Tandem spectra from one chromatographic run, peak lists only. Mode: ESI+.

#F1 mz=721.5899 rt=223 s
59.060,"19"
60.082,"12"
133.112,"8"
708.086,"5"
721.594,"999"

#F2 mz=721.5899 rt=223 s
57.033,"10"
60.080,"22"
175.134,"7"
197.088,"20"
718.903,"6"
721.593,"999"

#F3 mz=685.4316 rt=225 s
685.308,"6"
685.436,"999"
685.784,"5"

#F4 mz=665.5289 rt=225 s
311.764,"8"
384.137,"11"
497.272,"21"
550.478,"14"
553.330,"34"
553.361,"13"
608.387,"26"
609.400,"61"
663.605,"11"
665.533,"999"

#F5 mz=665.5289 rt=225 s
57.032,"20"
496.277,"23"
552.330,"52"
553.335,"34"
553.361,"16"
608.375,"18"
609.398,"195"
611.764,"16"
624.316,"16"
665.530,"999"

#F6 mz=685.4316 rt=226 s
685.437,"999"
685.638,"8"

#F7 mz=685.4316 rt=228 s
685.356,"10"
685.437,"999"
685.639,"6"

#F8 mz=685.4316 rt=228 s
685.438,"999"

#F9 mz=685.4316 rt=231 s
685.242,"10"
685.436,"999"
685.550,"17"
685.665,"13"

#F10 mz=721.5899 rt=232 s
99.120,"40"
385.277,"16"
556.043,"16"
717.659,"5"
719.114,"7"
721.590,"999"

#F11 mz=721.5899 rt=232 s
59.060,"26"
81.033,"26"
309.182,"34"
312.278,"18"
312.315,"15"
323.137,"23"
398.287,"39"
672.901,"17"
687.406,"45"
721.594,"999"

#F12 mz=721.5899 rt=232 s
59.061,"226"
204.101,"31"
311.286,"109"
311.301,"76"
312.299,"94"
397.294,"51"
437.326,"38"
454.353,"40"
717.095,"51"
721.598,"999"

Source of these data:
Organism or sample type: Antarctic bacteria
Instrument: Agilent QTOF
Preparation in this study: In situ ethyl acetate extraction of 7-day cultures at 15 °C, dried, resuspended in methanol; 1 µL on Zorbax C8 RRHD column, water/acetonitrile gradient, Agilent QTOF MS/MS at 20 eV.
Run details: treatment: sodium nitroprusside (SNP)
Data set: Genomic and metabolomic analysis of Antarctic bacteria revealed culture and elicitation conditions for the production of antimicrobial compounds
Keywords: Metabolome, Antarctic, Bacteria
Accession: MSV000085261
